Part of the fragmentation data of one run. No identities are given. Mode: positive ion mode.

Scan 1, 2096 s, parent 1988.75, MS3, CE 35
1968.7869	100
1985.8848	90
1971.7473	74
1934.3386	63
1958.0930	59
1972.5703	58
1859.2534	46
1973.3608	43
1914.1536	40
1952.2788	37
1830.1221	34
1978.8711	33
1965.3142	31
1905.8621	28
1966.7654	26
1976.7876	25
1969.9846	24
1940.9219	21
1987.0935	20
1964.1072	18
1867.4663	18
1977.7585	17

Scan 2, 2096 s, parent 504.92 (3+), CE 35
682.5970	100
449.4167	22
632.9099	9
485.5255	6
674.0232	5
673.4080	5
624.0713	5

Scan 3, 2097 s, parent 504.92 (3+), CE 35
682.4714	100
683.0764	68
449.5896	41
632.9454	14
673.6495	14
485.3716	12
633.6583	9
624.1993	9
455.4853	6

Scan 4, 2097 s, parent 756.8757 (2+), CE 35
544.4503	100
969.5740	75
682.4629	58
673.7754	45
970.5723	28
1116.6234	26
632.8159	17
1117.6953	14
397.2501	14
739.8265	11
1244.6592	11
743.0353	10
269.1740	10
605.5153	9
622.8707	9
683.1171	9
660.6462	8
1227.7150	8
624.4109	7
631.3989	7
738.7543	7
952.3296	7

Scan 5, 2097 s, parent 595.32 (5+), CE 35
678.5003	100
1984.5775	15
646.2463	9
562.4807	6
1978.8826	5
1994.9335	4

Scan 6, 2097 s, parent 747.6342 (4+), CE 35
924.6876	100
1987.1404	76
1991.1874	51
918.7164	42
1939.0886	28
1994.2540	22
1831.8243	20
1989.0338	19
1980.0785	19
1997.5970	16
1996.5582	15
1967.3781	14
925.4278	13
1944.0184	13
1976.2297	11
804.1701	10
1955.2024	9
942.6055	9
1971.3627	9
852.6758	8
693.5721	8
1950.6261	8

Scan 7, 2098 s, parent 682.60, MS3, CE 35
673.6300	100
577.5698	49
668.6166	32
659.8242	16
660.4813	14
664.7098	9
626.0395	8
521.9212	6
651.5873	5

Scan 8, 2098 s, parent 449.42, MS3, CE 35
440.0819	100
416.4457	9

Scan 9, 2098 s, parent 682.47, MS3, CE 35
673.6810	100
577.5508	53
660.0899	30
668.4241	23
669.1286	13
626.0764	12
664.6143	11
513.6489	7
563.6312	7
522.1348	6
633.8810	5
634.5799	5
618.2219	5
568.7169	5

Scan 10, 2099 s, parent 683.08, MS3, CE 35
674.1401	100
577.5612	73
673.4790	63
668.6944	45
659.8017	17
626.0446	15
634.1474	14
660.6489	14
665.0428	12
627.1395	10
513.4822	10
617.1008	7
665.7947	6
618.6243	5
611.5875	5
663.3066	5
625.2076	5
573.2628	5
669.4183	5
526.3161	4

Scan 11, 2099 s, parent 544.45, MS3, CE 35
395.3392	100
447.2358	50
413.2311	35
351.2756	34
377.3594	28
367.3222	20
298.3479	16
278.0733	15
526.5313	14
396.4093	12
296.2759	12
199.0354	8
500.3831	7
385.1541	7
414.3163	7
351.9859	7
323.1903	6
201.0547	6
429.1108	5
331.1722	5
332.1293	5
182.8533	5

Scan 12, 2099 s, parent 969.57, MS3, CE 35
952.5576	100
951.5345	92
759.5192	62
858.5237	57
607.3566	50
941.5797	41
704.3109	35
628.3854	30
841.5496	23
573.2762	22
687.5185	21
686.7615	18
718.3096	16
924.3178	15
744.5191	15
815.5862	13
589.4390	12
649.0829	12
608.6799	12
859.6781	11
856.4207	10
476.2731	8

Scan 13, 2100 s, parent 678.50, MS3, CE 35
584.8419	100
649.2062	72
617.8989	48
666.6406	45
649.9012	41
552.0998	35
666.0153	32
598.8621	29
656.7875	27
585.5106	25
642.9723	25
637.4628	19
667.3098	16
639.3676	15
463.9919	15
412.3666	13
669.3488	9
453.6324	7
586.7327	7
326.1800	7
531.4247	7
352.8051	6

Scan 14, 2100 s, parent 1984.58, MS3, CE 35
1972.8943	100
1946.9568	43
1929.6689	42
1978.6633	40
1921.4377	16
1917.5356	13
1829.0818	11
1932.8557	7
1955.5286	7
1964.8591	7
1937.1467	6
1981.5923	6
1885.8589	5
1952.6699	5
1969.9661	4
1944.1370	4
1884.1853	4
1947.8291	4

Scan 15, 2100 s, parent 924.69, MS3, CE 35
817.1196	100
853.1175	50
846.4943	40
842.7230	40
906.3255	33
746.0274	29
804.7547	25
896.7408	23
857.6347	16
791.6567	13
868.9224	12
779.4334	9
845.2637	8

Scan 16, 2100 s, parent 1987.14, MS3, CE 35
1973.2029	100
1978.0979	74
1951.8977	61
1969.7710	57
1958.5593	50
1960.8660	30
1984.1506	21
1921.9019	19
1952.9434	17
1916.2417	16
1827.0959	16
1974.0374	16
1955.3704	16
1930.7786	16
1967.8611	14
1935.8938	13
1772.0710	12
1983.0039	12
1893.2151	11
1975.6018	11
1977.2571	11
1883.1201	10

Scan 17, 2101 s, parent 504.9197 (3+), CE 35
682.5863	100
449.3700	19
673.6076	13
632.8834	8
624.0400	5
633.5084	5
485.3185	4

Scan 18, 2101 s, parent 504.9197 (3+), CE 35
682.4370	100
683.0862	71
449.4755	37
633.1121	20
673.6436	17
485.5582	13
455.3166	8
623.9688	7
440.2653	5

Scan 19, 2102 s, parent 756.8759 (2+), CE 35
969.4753	100
544.3788	82
682.5984	76
673.6378	38
970.5224	20
1116.5847	15
545.4061	15
397.2031	13
632.9404	11
1244.6696	11
1227.7047	10
691.5539	10
269.1632	9
633.6318	9
748.1310	8
739.4196	8
1117.4990	8
674.5863	8
668.7870	7
1020.5609	6
879.9676	6
1066.5684	6

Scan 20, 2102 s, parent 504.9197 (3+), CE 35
682.6495	100
449.5329	25
683.5732	16
633.1190	12
673.6406	8
485.4570	6
624.1453	5

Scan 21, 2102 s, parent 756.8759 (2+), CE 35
544.3354	100
969.4805	91
682.6590	79
673.6548	53
970.5339	34
1116.6073	25
545.3764	22
1117.6071	18
269.1664	15
683.4536	13
748.1165	11
632.9686	10
1227.6730	10
1228.6572	10
397.3307	9
624.0090	9
691.8194	8
739.3284	7
674.5040	7
971.5379	7
745.9423	7
1244.7283	7

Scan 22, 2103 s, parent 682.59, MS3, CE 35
673.4659	100
577.5058	78
674.0913	61
668.4476	43
660.0799	32
669.0693	21
521.8404	14
626.0292	14
634.1845	13
568.7423	9
617.1799	7
651.6846	7
618.3484	6
563.6678	6
604.7634	6
650.6808	5
607.9816	5
626.8248	5
573.5744	4
661.0115	4
235.2919	4
638.8788	4

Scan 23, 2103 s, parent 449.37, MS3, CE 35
440.1705	100
416.3897	23
411.7363	10

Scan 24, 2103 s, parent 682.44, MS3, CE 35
673.6562	100
577.6046	82
668.4009	30
669.0637	26
660.4995	25
659.6820	21
513.5470	14
625.8799	13
626.6312	13
664.7200	12
633.0203	8
634.2612	8
522.3999	8
618.7153	7
627.6447	7
613.9842	7
568.8966	6
556.5539	6
563.8510	6
569.8355	5
652.1774	5
674.4930	5

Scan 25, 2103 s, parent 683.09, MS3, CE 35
673.7745	100
577.6588	55
668.6307	34
660.2787	30
626.2402	13
665.0858	13
578.6380	8
674.5196	7
569.9819	6
617.3192	6
473.9174	6
669.5438	6
626.9821	6
563.5916	6
499.5387	5
614.8092	5
363.2214	5
397.3768	4

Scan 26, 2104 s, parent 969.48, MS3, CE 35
952.5413	100
951.5952	56
607.3912	38
858.6547	22
744.4279	21
704.5911	17
941.5098	13
631.0811	12
759.3243	12
934.6901	11
872.6072	11
608.3383	9
628.3448	9
841.6135	8
718.3610	8
590.4028	6
727.0923	6
573.3737	6
319.3693	6
935.3559	5
924.3353	5
615.3919	5

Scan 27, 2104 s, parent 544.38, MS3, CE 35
447.2772	100
413.5247	100
351.3798	69
367.5742	67
395.3064	64
526.5065	44
353.3128	33
396.2746	32
323.4628	31
404.7322	30
249.4225	28
500.4241	27
173.2536	26
332.9847	18
296.0831	11
232.1761	11
502.4747	11
277.9356	8
201.0462	7
314.3517	6
199.0480	5
498.5434	5

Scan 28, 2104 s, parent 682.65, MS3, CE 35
673.6252	100
577.6270	69
668.5695	43
659.7465	26
660.5239	16
674.5485	15
669.4852	13
626.2775	11
617.1046	10
664.8077	8
521.8437	7
665.4377	7
573.4796	6
578.5576	6
513.5676	6
570.3677	5
634.4442	5
614.2265	4
396.3455	4
525.7186	4

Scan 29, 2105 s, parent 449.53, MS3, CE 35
440.2372	100
416.7509	14
379.8705	5
412.2318	4

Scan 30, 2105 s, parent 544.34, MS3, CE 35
395.2430	100
447.3975	90
526.4946	61
351.1905	58
413.2603	26
367.4869	26
296.1681	20
377.2737	19
323.0705	18
252.2446	12
201.0947	11
450.5552	10
226.3101	10
199.0593	7
448.6359	6
332.2368	6
429.1088	6
249.1264	6
278.4064	5
396.1276	5
508.4191	5

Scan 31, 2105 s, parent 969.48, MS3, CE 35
952.6163	100
951.3786	42
607.4518	31
815.5764	31
924.5182	30
759.5427	28
573.9243	21
858.6638	21
473.4151	18
589.1886	16
893.6955	16
687.5708	15
486.0934	11
825.7842	10
832.5258	10
345.4457	10
494.3494	10
611.5013	10
475.9452	9
704.7389	9
872.5286	9
744.6379	8

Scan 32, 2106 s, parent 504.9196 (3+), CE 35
682.6122	100
449.3459	19
633.0655	15
673.5150	7
624.0567	4
485.3896	4

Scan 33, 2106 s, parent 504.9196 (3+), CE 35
682.4100	100
683.1241	79
449.4530	36
633.0949	22
673.4922	11
674.1412	9
624.0995	8
455.3902	6
485.3130	6

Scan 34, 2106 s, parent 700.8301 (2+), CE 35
586.9274	100
961.5182	8
1172.6577	5

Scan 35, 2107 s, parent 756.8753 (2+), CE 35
969.4470	100
682.6342	90
544.3563	89
673.5804	50
1116.5984	31
970.4174	28
1227.6285	15
1117.5105	15
739.4391	14
633.1390	13
545.4645	12
269.1176	9
397.4659	9
748.0889	6
742.5626	6
660.6755	5
882.5670	5
605.3008	5
573.4014	5
623.7245	5
684.5218	5
691.4747	4

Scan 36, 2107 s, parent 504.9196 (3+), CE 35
682.6396	100
683.5926	25
449.2656	18
449.8675	14
673.6492	9
632.8691	7
633.5392	7
624.1036	6
455.4028	5
485.3644	4

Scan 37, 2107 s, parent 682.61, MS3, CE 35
673.6478	100
577.3824	48
668.5950	38
578.0020	17
626.0702	13
659.6958	11
674.6146	7
608.3145	7
616.9426	7
660.3375	5
664.6871	5
521.7814	5
611.5166	5
665.7295	4
632.8836	4
563.6201	4

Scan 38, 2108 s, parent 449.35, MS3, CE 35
440.1370	100
411.8662	16
416.3132	9

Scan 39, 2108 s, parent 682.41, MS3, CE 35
673.6431	100
577.6212	80
668.6347	48
626.1027	18
659.9146	13
521.9854	13
634.0130	13
664.8082	11
618.3810	7
651.2139	7
663.2988	6
528.8928	6
665.4742	6
568.8195	5
363.2265	5
573.4365	5
569.5912	5
674.6738	5
522.6252	4

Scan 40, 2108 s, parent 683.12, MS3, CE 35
673.7253	100
577.6312	45
668.6433	31
659.8815	10
626.0607	10
660.6915	8
674.5537	8
618.4525	6
626.9905	5
607.8448	5

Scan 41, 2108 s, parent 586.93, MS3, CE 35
481.4468	100
212.0023	100
538.4108	58
394.1901	39
578.4144	33
405.3152	32
478.4208	22
363.1875	20
566.7374	19
533.1307	17
422.2384	14
166.9424	11
482.1271	11
569.5939	10
173.0382	10
184.0765	9
550.7261	8
307.3452	8
568.9521	6
531.5589	5
378.4629	5
364.2453	5

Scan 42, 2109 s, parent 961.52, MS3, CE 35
943.4542	100
599.3705	75
833.6033	72
815.5595	37
925.6141	36
931.5413	23
944.0812	20
363.3533	17
751.5363	13
388.2182	13
908.1021	12
770.4259	11
797.2579	10
551.7284	10
686.1205	10
733.3380	9
369.0195	9
650.6544	9
502.3491	6
581.1352	4

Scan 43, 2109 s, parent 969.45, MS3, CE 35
952.4434	100
607.5035	41
858.6721	34
951.3979	33
759.5063	25
704.7059	18
577.5646	18
941.7546	15
872.8402	13
631.3041	13
741.5878	12
838.7424	12
744.7986	11
882.8239	11
731.2809	10
377.3849	10
924.2277	8
717.6118	8
834.5878	7
474.5254	6
841.3472	6
687.4015	6

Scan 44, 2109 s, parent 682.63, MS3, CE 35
577.6754	100
673.7147	50
660.1286	43
618.3801	20
638.6896	18
513.4453	18
556.9641	16
504.3726	15
555.4183	14
625.9992	13
605.2206	12
528.9954	12
640.2427	11
663.5916	11
664.9466	11
617.4553	10
669.4590	10
627.6128	10
656.2657	9
626.8264	9
571.6701	9
665.5573	8

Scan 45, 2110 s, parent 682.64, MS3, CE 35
674.0308	100
673.4177	86
577.4089	63
668.7516	54
660.4241	45
578.1180	37
625.9691	19
659.5546	18
634.1290	13
665.2346	13
617.0871	11
569.7637	10
627.0104	10
513.2880	9
669.4421	9
608.0468	8
522.6232	7
521.7781	7
611.4880	7
661.5493	7
674.9040	7
618.1756	6

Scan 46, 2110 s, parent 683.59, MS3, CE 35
674.1716	100
577.8260	34
669.0349	34
626.5322	12
661.0890	12
578.4454	10
660.2694	9
674.9740	7
634.4539	5
522.7734	5
563.9864	5
619.1599	4

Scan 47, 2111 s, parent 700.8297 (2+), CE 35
586.9695	100
961.4817	8
1172.6204	6

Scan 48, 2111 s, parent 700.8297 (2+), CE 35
587.0753	100
961.5661	6
587.9525	5

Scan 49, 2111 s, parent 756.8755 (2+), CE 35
969.5392	100
682.6680	97
544.3629	96
970.5810	47
674.1136	37
1116.6163	31
545.3139	28
748.1929	24
673.4864	24
397.2631	18
632.8232	17
1227.7274	16
1117.7228	15
269.1983	12
739.3060	10
624.3373	9
683.5215	9
1228.8506	9
613.7975	8
971.6616	8
684.4398	7
882.5687	6

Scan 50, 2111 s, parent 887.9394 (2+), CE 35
780.0252	100
764.8863	45
797.8349	30
870.1908	23
714.0406	22
789.2514	21
807.0679	19
675.0343	16
771.3761	15
740.4255	15
1397.9147	11
756.3735	11
819.6343	10
1415.6594	10
833.6588	10
1302.6495	9
822.2986	9
1510.8148	9
813.1324	9
707.6018	8
723.4471	8
725.9876	8

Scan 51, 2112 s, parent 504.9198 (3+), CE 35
682.6743	100
449.5233	24
683.5427	18
633.5405	10
673.6581	8
632.8557	7
624.1005	4

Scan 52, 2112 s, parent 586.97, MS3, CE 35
212.1780	100
481.2386	68
363.2609	58
577.8538	38
422.3874	29
394.3323	28
405.1483	27
538.4824	26
478.3128	22
481.9644	22
549.1689	19
578.4642	12
568.9868	11
479.0835	10
377.6048	10
167.2064	9
460.1685	9
462.3594	8
195.0076	8
184.0345	8
310.2432	7
452.5618	7

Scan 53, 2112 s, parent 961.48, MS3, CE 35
943.4777	100
599.4014	33
751.5048	18
874.6542	16
535.4717	12
786.4405	10
581.3226	9
815.4819	8
925.4371	8
409.6420	8
625.4716	7
396.3448	6
650.5583	6
761.3976	5
460.4940	5
607.4667	4
478.4607	4
864.5445	4

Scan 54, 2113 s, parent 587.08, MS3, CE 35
212.0605	100
578.2395	61
481.3643	59
363.2523	57
405.2060	33
478.3964	33
422.2339	26
538.2150	24
529.7140	20
538.8948	19
462.4587	18
394.2029	12
309.1975	10
291.9788	10
482.0007	10
479.1430	9
423.3702	9
377.3015	9
325.3575	8
425.3169	7
578.8497	7
566.3869	7

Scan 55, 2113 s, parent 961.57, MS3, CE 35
943.4138	100
599.5091	45
452.1293	18
925.5124	15
484.3871	15
864.7026	14
815.3580	14
478.4901	12
535.8517	11
437.4530	9
553.3848	9
363.4097	8
563.5594	7
874.6904	7
797.6041	7
460.4484	5
778.0850	4
907.2949	4

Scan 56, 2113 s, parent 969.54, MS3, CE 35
952.5699	100
951.4949	44
858.5915	29
744.3819	28
607.3154	27
841.4464	27
759.3404	21
718.5494	17
573.5161	13
676.5585	13
704.5659	12
787.3864	12
941.5699	12
796.5074	11
924.5394	8
528.6402	7
684.6222	6
628.4277	6
379.3734	6
363.1705	6
953.6649	6
473.3140	6

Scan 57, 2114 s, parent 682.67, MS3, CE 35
674.3444	100
577.7200	82
673.5887	79
650.9252	33
563.6514	28
476.8016	26
617.6873	22
600.0518	19
668.1641	18
322.3182	17
632.2600	14
659.5352	12
363.0473	10
668.9814	9
339.3102	6
434.2905	4

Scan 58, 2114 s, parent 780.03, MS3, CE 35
764.8608	100
534.3393	88
762.2041	81
705.5807	79
713.8390	74
643.3839	52
757.4542	45
494.2455	37
740.0787	36
649.1786	31
730.0373	30
455.1478	21
600.2057	18
740.7886	16
544.6080	14

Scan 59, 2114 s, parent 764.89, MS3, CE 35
739.2798	100
747.1067	68
627.9185	36
602.0463	35
585.4786	30
690.4726	27
740.3087	22
360.3311	17
227.0125	14
699.2508	13
473.0324	12
229.0853	12
599.2009	8
246.7997	7
544.3954	5

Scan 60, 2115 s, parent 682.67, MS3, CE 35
673.6861	100
577.5531	52
668.5768	39
659.7282	16
660.5272	12
626.2311	9
513.5224	9
627.2069	8
617.0594	5
521.9879	5
674.6089	4
578.4753	4
618.3870	4

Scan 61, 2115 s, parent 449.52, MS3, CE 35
440.3385	100
416.3113	8
411.8914	7
441.6164	4

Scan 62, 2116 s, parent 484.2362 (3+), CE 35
635.9378	100
627.0852	62
644.9573	47
636.5712	39
424.3762	37
418.4207	28
645.5588	21
472.3302	18
430.3986	11
412.4440	10
618.1802	9
459.9732	6
402.3398	4

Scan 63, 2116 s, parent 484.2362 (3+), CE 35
635.9039	100
636.5057	89
627.1390	64
645.1118	63
424.5945	36
418.4309	29
430.4684	11
412.4377	10
472.2808	10
618.5068	9
459.9288	7
628.0231	7
472.9065	5
406.4212	5
609.1039	4
402.5356	4
646.1176	4

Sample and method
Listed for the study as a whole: food metagenome, blank sample
Instrument: LTQ-FT (Thermo Fisher Scientific)
Sample: food: Lactic acid bacteria beverages; organism: food metagenome
Title: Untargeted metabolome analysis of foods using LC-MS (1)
